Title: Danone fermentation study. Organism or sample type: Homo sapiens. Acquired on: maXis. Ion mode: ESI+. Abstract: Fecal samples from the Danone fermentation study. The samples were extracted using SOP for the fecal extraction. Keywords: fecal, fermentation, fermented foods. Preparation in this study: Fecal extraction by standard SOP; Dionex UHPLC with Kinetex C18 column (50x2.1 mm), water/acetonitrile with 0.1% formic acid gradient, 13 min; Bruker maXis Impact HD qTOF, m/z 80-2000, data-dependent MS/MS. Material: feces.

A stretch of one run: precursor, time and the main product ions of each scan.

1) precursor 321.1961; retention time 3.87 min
[121.0644,26%] / [135.1074,2%] / [141.0883,2%] / [161.0985,2%] / [165.0895,4%]
[167.0680,3%] / [177.0769,2%] / [197.0108,9%] / [199.1251,4%] / [200.1288,6%]
[201.1209,5%] / [215.0240,8%] / [230.1426,3%] / [238.7849,3%] / [261.1092,3%]
[268.2007,3%] / [282.6872,3%] / [288.0741,3%] / [313.1009,5%] / [319.1859,3%]
[319.2376,3%] / [321.1985,100%]

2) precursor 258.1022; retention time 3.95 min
[105.0333,24%] / [106.0363,4%] / [117.0903,8%] / [118.0939,6%] / [145.0701,5%]
[160.9910,6%] / [163.0753,30%] / [164.0786,34%] / [165.0823,3%] / [177.0671,5%]
[179.0009,18%] / [191.0611,4%] / [197.0125,26%] / [197.0832,29%] / [206.0888,14%]
[207.0918,3%] / [209.0687,9%] / [215.0210,38%] / [216.0238,3%] / [233.0298,4%]
[240.1307,6%] / [258.1020,100%]

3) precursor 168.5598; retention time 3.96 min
[105.0338,100%] / [106.0379,5%] / [107.0888,4%] / [109.0584,4%] / [110.0306,3%]
[110.0660,4%] / [112.9919,6%] / [114.0453,5%] / [115.0079,4%] / [131.0913,4%]
[148.0500,7%] / [149.0152,6%] / [151.0237,9%] / [151.0737,3%] / [157.0510,12%]
[157.0712,6%] / [160.9893,3%] / [162.8218,4%] / [166.0209,7%] / [166.0573,34%]

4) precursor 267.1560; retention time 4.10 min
[95.0484,3%] / [95.0676,2%] / [95.0872,3%] / [109.0280,4%] / [109.0935,3%]
[137.0999,3%] / [139.1129,3%] / [146.1026,2%] / [149.0580,2%] / [163.0717,2%]
[165.0674,3%] / [185.1039,2%] / [185.1358,2%] / [191.1067,2%] / [199.0207,2%]
[201.0794,2%] / [221.1503,2%] / [233.0299,2%] / [238.1702,2%] / [249.1461,5%]
[251.1971,3%] / [267.1552,100%]

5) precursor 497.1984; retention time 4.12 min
[117.0728,2%] / [259.0933,100%] / [260.0977,18%] / [261.1098,50%] / [262.1126,7%]
[377.1549,5%] / [437.1768,5%] / [494.2906,3%] / [495.2495,3%] / [495.3055,3%]
[497.1985,21%]

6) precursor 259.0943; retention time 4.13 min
[259.0135,1%] / [259.0941,100%]

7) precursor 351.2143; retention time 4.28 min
[107.0863,4%] / [132.1026,4%] / [147.0735,4%] / [158.9939,3%] / [160.0770,4%]
[161.1245,4%] / [173.1201,3%] / [227.2063,6%] / [229.0811,4%] / [231.0770,3%]
[235.1510,4%] / [235.1731,3%] / [251.1248,6%] / [253.1109,4%] / [262.1030,3%]
[277.1430,4%] / [296.1437,4%] / [309.1040,3%] / [331.2111,5%] / [349.1378,5%]
[349.1971,20%] / [351.2142,100%]

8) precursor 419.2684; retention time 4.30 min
[119.0901,7%] / [133.0881,8%] / [149.0639,8%] / [149.0967,9%] / [178.9975,11%]
[180.9876,9%] / [197.0094,7%] / [199.1215,7%] / [227.1284,8%] / [233.0733,7%]
[237.0544,7%] / [253.1335,13%] / [301.1790,7%] / [334.1075,7%] / [361.1911,8%]
[399.2297,13%] / [401.1887,9%] / [401.2532,10%] / [417.1553,19%] / [417.1917,34%]
[417.2603,14%] / [419.2695,100%]

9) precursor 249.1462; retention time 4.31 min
[96.0889,5%] / [105.0452,6%] / [139.1126,8%] / [140.9619,5%] / [148.0894,4%]
[153.1417,8%] / [156.9710,4%] / [156.9986,4%] / [157.9680,5%] / [159.1186,3%]
[167.9433,4%] / [191.1408,5%] / [215.0308,4%] / [215.1363,5%] / [227.0920,5%]
[230.1368,5%] / [231.0890,4%] / [231.1779,4%] / [232.0815,3%] / [236.0811,5%]
[241.1143,4%] / [249.1463,100%]

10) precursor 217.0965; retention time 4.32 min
[79.0525,7%] / [98.9780,6%] / [105.0326,22%] / [106.0377,6%] / [108.0864,6%]
[136.9351,10%] / [139.0662,8%] / [154.9415,6%] / [160.9893,24%] / [161.0362,9%]
[170.1920,9%] / [179.0046,13%] / [181.0344,6%] / [195.0454,13%] / [196.0537,5%]
[197.0215,5%] / [199.0669,8%] / [201.0932,6%] / [205.1080,11%] / [209.1317,10%]
[215.0258,24%] / [217.0994,100%]

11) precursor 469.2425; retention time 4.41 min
[91.0568,18%] / [97.0634,15%] / [123.0784,11%] / [131.0881,11%] / [149.0927,18%]
[160.0730,11%] / [183.0866,15%] / [185.1346,13%] / [227.1229,13%] / [233.0779,52%]
[233.1460,14%] / [234.0873,12%] / [259.0965,14%] / [261.1122,100%] / [262.1061,12%]
[265.1443,13%] / [315.1956,11%] / [452.2514,12%] / [453.2668,13%] / [466.2364,11%]
[467.2700,31%] / [469.2381,69%]

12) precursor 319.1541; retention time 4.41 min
[105.0354,90%] / [131.0859,42%] / [144.1106,44%] / [149.0601,90%] / [150.0640,58%]
[151.0617,80%] / [157.1024,61%] / [161.0634,51%] / [164.1069,42%] / [169.0696,42%]
[180.1413,59%] / [197.1161,68%] / [234.0710,59%] / [246.1152,56%] / [259.1634,44%]
[281.1659,69%] / [286.1912,59%] / [298.0699,44%] / [303.1427,59%] / [307.0877,46%]
[317.1703,100%] / [317.2141,46%]

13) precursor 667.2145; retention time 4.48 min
[79.0539,3%] / [123.0816,2%] / [127.0675,3%] / [129.0712,2%] / [227.1379,3%]
[233.0867,3%] / [323.0909,2%] / [335.1947,2%] / [337.0392,3%] / [337.1047,42%]
[337.1513,3%] / [337.2034,4%] / [338.1135,8%] / [352.1868,2%] / [353.0422,3%]
[353.1001,100%] / [354.1052,14%] / [354.2309,3%] / [355.0996,3%] / [371.0859,2%]
[665.3738,3%] / [665.4235,2%]

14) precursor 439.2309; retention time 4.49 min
[83.0888,7%] / [133.1035,6%] / [143.1040,10%] / [148.0826,7%] / [150.9779,6%]
[155.0812,5%] / [155.1126,9%] / [178.9972,5%] / [179.0734,12%] / [225.0928,7%]
[231.0702,5%] / [233.0781,6%] / [238.0743,6%] / [243.0870,7%] / [264.1481,6%]
[267.1136,5%] / [324.2094,7%] / [374.0860,5%] / [436.2755,19%] / [437.2010,7%]
[437.2536,26%] / [439.2328,100%]

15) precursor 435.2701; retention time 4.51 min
[97.0634,4%] / [139.1094,3%] / [157.1074,3%] / [209.0768,3%] / [219.1600,3%]
[227.1281,8%] / [245.0707,5%] / [245.1379,7%] / [246.1546,3%] / [254.1478,3%]
[274.1630,3%] / [309.0965,3%] / [330.1572,5%] / [374.2678,3%] / [387.2490,3%]
[399.2313,5%] / [400.2371,3%] / [417.2643,5%] / [417.3334,3%] / [421.2342,4%]
[433.2691,14%] / [435.2707,100%]

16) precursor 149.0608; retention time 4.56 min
[92.0556,1%] / [95.0484,1%] / [95.0858,1%] / [104.9761,1%] / [105.0327,24%]
[106.0372,1%] / [121.0219,1%] / [149.0595,100%]

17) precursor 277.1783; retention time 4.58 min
[81.0339,7%] / [83.0476,8%] / [93.0716,5%] / [95.0838,6%] / [99.0803,8%]
[105.0304,9%] / [126.0908,7%] / [127.0727,6%] / [133.0992,10%] / [137.0606,9%]
[143.1041,6%] / [148.1261,6%] / [178.0944,6%] / [195.0520,5%] / [197.0937,6%]
[219.1662,7%] / [224.1567,6%] / [226.1100,5%] / [270.1416,8%] / [274.2776,9%]
[275.2726,11%] / [277.1752,100%]

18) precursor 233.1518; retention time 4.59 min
[93.0666,5%] / [105.0333,25%] / [155.0385,5%] / [168.0681,9%] / [172.0802,7%]
[173.0707,4%] / [175.1171,7%] / [178.9946,4%] / [183.0008,7%] / [189.1235,5%]
[191.0593,7%] / [191.1039,6%] / [193.0508,4%] / [197.0088,9%] / [197.1583,5%]
[197.1930,7%] / [205.0984,4%] / [220.0519,5%] / [225.1171,6%] / [227.0996,5%]
[231.0625,7%] / [233.1500,100%]

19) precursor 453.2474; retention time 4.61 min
[126.0913,5%] / [149.0581,7%] / [149.0998,7%] / [150.0350,6%] / [150.0620,5%]
[163.1095,7%] / [167.0701,11%] / [175.1048,6%] / [193.0934,5%] / [195.1234,5%]
[197.1297,5%] / [221.1411,9%] / [227.1262,17%] / [233.0757,13%] / [241.0889,5%]
[257.1090,5%] / [261.1100,6%] / [320.1453,5%] / [334.0953,11%] / [391.2557,5%]
[451.2673,27%] / [453.2458,100%]

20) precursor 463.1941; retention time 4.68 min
[94.9570,2%] / [123.0418,3%] / [137.0946,2%] / [161.0910,2%] / [163.0433,4%]
[163.0765,2%] / [183.1183,2%] / [205.1364,2%] / [227.1305,3%] / [233.0791,3%]
[243.0777,7%] / [255.1632,4%] / [270.1400,2%] / [273.1440,3%] / [275.1707,3%]
[277.1033,2%] / [347.1013,2%] / [347.1182,2%] / [364.1854,2%] / [461.2491,8%]
[461.2870,3%] / [463.1913,100%]

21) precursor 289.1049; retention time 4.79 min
[81.0691,20%] / [90.0535,13%] / [99.0823,8%] / [105.0350,19%] / [107.0694,10%]
[127.0760,8%] / [130.0727,8%] / [145.0323,8%] / [163.0782,9%] / [164.9765,7%]
[179.1432,10%] / [191.0699,8%] / [195.1369,12%] / [215.1962,7%] / [228.0344,8%]
[238.9975,10%] / [244.1641,9%] / [269.0911,11%] / [271.1956,9%] / [280.1545,8%]
[285.0223,8%] / [289.1065,100%]

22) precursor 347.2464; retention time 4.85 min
[89.0579,60%] / [91.0551,100%] / [96.0862,76%] / [112.1088,60%] / [134.9901,59%]
[135.1194,59%] / [139.1500,64%] / [147.0782,59%] / [161.0903,62%] / [212.1003,60%]
[217.1240,60%] / [218.1147,64%] / [223.0387,62%] / [237.1864,70%] / [266.1766,64%]
[277.1453,64%] / [293.0857,66%] / [293.2093,79%] / [305.0252,59%] / [315.1210,68%]
[324.0428,59%] / [345.1691,74%]

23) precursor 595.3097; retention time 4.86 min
[83.0810,9%] / [123.0832,9%] / [165.0900,10%] / [167.1062,7%] / [175.1301,10%]
[210.0831,7%] / [227.1282,8%] / [233.1792,10%] / [234.1012,7%] / [255.0999,8%]
[307.0957,20%] / [308.0947,13%] / [331.1749,8%] / [359.1663,7%] / [365.1319,9%]
[375.2197,7%] / [385.2087,9%] / [415.2415,9%] / [495.2489,9%] / [592.3522,12%]
[593.3274,44%] / [595.3105,100%]

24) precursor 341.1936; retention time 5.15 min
[78.0415,2%] / [93.0690,3%] / [99.0820,3%] / [105.0347,9%] / [107.0871,3%]
[127.1125,2%] / [138.0664,2%] / [144.0797,2%] / [145.0995,3%] / [163.0759,27%]
[164.0837,4%] / [180.1573,2%] / [211.0580,2%] / [216.0212,2%] / [269.1392,7%]
[275.7376,2%] / [292.8945,2%] / [299.2520,2%] / [321.1967,2%] / [339.1059,8%]
[339.2478,3%] / [341.1931,100%]

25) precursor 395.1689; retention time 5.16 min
[83.0859,8%] / [131.0870,6%] / [157.0861,9%] / [159.0990,6%] / [173.1275,7%]
[184.0903,7%] / [195.1280,8%] / [209.1160,10%] / [221.1537,6%] / [253.1409,7%]
[302.1469,9%] / [335.1550,11%] / [340.2550,7%] / [351.2219,9%] / [375.3069,7%]
[377.2224,9%] / [379.3265,11%] / [385.1827,7%] / [393.1541,8%] / [393.2245,14%]
[393.2945,7%] / [395.1630,100%]

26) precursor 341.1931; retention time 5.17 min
[105.0317,3%] / [123.0810,2%] / [123.1177,2%] / [135.1228,2%] / [163.0752,24%]
[169.0014,2%] / [182.9172,3%] / [183.1384,2%] / [205.1237,2%] / [218.1296,3%]
[221.0063,2%] / [235.0768,2%] / [253.1801,2%] / [283.0265,2%] / [285.1333,5%]
[299.1183,2%] / [314.6594,2%] / [323.2302,3%] / [339.1136,5%] / [339.1772,2%]
[339.2203,3%] / [341.1944,100%]

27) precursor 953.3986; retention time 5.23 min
[145.1024,10%] / [184.0743,10%] / [195.1151,6%] / [207.1166,10%] / [311.1245,11%]
[391.2238,15%] / [447.2107,6%] / [453.2898,6%] / [474.2222,6%] / [512.2732,7%]
[577.3477,6%] / [599.2654,8%] / [694.9073,5%] / [714.3245,6%] / [773.3123,5%]
[777.3976,6%] / [833.3649,6%] / [890.5793,6%] / [893.3745,27%] / [894.3803,10%]
[950.5428,5%] / [953.3987,100%]

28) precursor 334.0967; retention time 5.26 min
[105.0335,10%] / [149.0597,100%] / [150.0631,13%] / [334.0969,8%]

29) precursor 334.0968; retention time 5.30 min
[105.0337,8%] / [149.0596,100%] / [150.0629,13%] / [215.0238,2%] / [334.0966,22%]

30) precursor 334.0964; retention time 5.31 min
[105.0334,13%] / [149.0597,100%] / [150.0633,14%] / [179.0026,2%] / [197.0118,3%]
[215.0220,3%] / [334.0965,21%]
